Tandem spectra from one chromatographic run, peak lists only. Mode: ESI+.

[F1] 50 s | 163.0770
105.0323 (189), 127.0624 (69), 163.0767 (999)

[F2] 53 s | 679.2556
205.0304 (22), 337.0478 (70), 337.1027 (549), 338.0901 (122), 365.0129 (23), 365.1341 (999), 366.0671 (31), 366.1414 (316), 367.1462 (28), 677.3322 (25)

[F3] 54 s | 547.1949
233.0805 (137), 234.0868 (24), 337.0052 (38), 337.1040 (999), 338.1078 (234), 339.1196 (24)

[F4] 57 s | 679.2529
336.9867 (27), 337.1057 (636), 338.1064 (206), 365.1375 (999), 366.1342 (238), 367.1165 (49)

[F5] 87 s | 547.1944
169.0401 (27), 231.1030 (21), 233.0767 (156), 234.0811 (52), 235.0777 (23), 261.0938 (40), 295.0821 (24), 337.1048 (999), 338.0480 (26), 338.1070 (259), 339.0802 (53), 339.1083 (72), 373.0111 (20), 509.2220 (26)

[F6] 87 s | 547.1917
233.0820 (122), 337.1051 (999), 338.1098 (123), 365.1451 (26)

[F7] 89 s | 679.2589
337.1063 (559), 338.1039 (119), 365.0062 (30), 365.1372 (999), 366.0659 (21), 366.1412 (215), 367.1297 (25)

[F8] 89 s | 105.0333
95.0480 (142), 105.0335 (999)

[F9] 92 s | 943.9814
163.0776 (44), 424.9992 (51), 481.9965 (63), 545.9526 (48), 625.2769 (35), 663.4099 (36), 664.3582 (34), 704.6156 (34), 789.8270 (28), 790.0258 (27), 790.9966 (52), 901.9127 (73), 902.9852 (29), 903.2336 (38), 917.8423 (32), 940.9567 (79), 942.2975 (27), 943.9873 (999)

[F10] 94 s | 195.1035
114.1267 (346), 168.1032 (710), 179.0992 (999)

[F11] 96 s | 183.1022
90.9478 (545), 97.9618 (281), 137.0629 (481), 141.9292 (636), 141.9640 (345), 155.1116 (145), 159.9561 (599), 160.9750 (999), 165.0725 (427), 177.9765 (445)

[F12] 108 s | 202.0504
85.0991 (494), 89.0605 (525), 179.1215 (999), 181.0418 (666)

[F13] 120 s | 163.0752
105.0304 (182), 106.2847 (47), 163.0777 (999)

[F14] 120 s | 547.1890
233.0752 (141), 336.9923 (34), 337.1053 (999), 338.0396 (22), 338.1094 (163), 339.1094 (79)

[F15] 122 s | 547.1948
233.0283 (20), 233.0791 (98), 234.0788 (21), 283.0296 (31), 337.0465 (100), 337.1030 (999), 337.2005 (26), 338.1045 (189), 339.1167 (51)

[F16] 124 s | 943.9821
238.9428 (756), 281.1760 (728), 337.1067 (671), 390.9249 (585), 545.9660 (614), 565.2650 (799), 567.9134 (514), 572.3486 (614), 717.9160 (471), 790.0259 (827), 847.5552 (571), 856.9710 (500), 902.0059 (999), 904.0037 (485), 909.4156 (457), 921.9337 (457), 940.9737 (870), 941.0391 (599)

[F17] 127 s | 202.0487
107.0762 (50), 184.9649 (197), 199.1395 (174), 202.0521 (999)

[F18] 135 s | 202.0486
93.0641 (147), 172.9840 (94), 188.1269 (113), 202.0448 (999)

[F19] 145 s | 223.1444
178.1243 (58), 223.1447 (999)

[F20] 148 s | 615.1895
216.9537 (89), 221.0340 (81), 233.0805 (58), 241.1337 (41), 243.0890 (38), 266.0014 (33), 301.0749 (85), 337.1038 (999), 338.0952 (187), 338.1151 (184), 339.0050 (31), 339.1036 (70), 339.2090 (70), 339.9436 (31), 355.1021 (36), 370.9829 (46), 530.2686 (34), 612.2486 (37)

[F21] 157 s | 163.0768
105.0288 (731), 106.0371 (999)

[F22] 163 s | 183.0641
95.0819 (289), 97.9685 (130), 106.9425 (173), 110.0493 (166), 113.9379 (310), 113.9671 (105), 123.0795 (173), 140.9518 (180), 159.9414 (220), 159.9718 (184), 160.9790 (130), 161.0152 (123), 177.9808 (242), 178.9886 (209), 183.0617 (999)

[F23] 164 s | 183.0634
86.0390 (46), 97.9699 (64), 125.0555 (70), 141.9632 (80), 159.9712 (96), 160.8836 (73), 165.0966 (135), 177.9750 (70), 180.0091 (28), 183.0615 (999)

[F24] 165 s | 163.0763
105.0099 (42), 105.0339 (311), 139.9899 (99), 163.0782 (999)

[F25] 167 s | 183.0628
90.9477 (138), 99.9534 (130), 113.0921 (138), 113.9640 (219), 115.9770 (75), 116.9705 (122), 123.0793 (202), 141.9569 (105), 159.9323 (89), 159.9722 (559), 161.0930 (111), 177.9707 (102), 183.0626 (999)

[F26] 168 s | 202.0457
155.1150 (72), 170.9938 (72), 178.9777 (250), 183.0946 (169), 199.0635 (169), 202.0468 (999)

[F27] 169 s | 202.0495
84.9697 (175), 141.0830 (146), 156.1445 (246), 178.9923 (114), 183.0609 (165), 183.0933 (246), 183.1418 (146), 193.9940 (195), 202.0495 (999)

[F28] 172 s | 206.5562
105.0275 (999), 137.0900 (140), 171.0806 (570), 190.0877 (158), 197.0036 (430)

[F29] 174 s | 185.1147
163.1207 (48), 181.1142 (45), 185.1141 (999)

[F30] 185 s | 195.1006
89.0447 (168), 195.0983 (999)

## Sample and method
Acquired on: maXis
Run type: blank
Method: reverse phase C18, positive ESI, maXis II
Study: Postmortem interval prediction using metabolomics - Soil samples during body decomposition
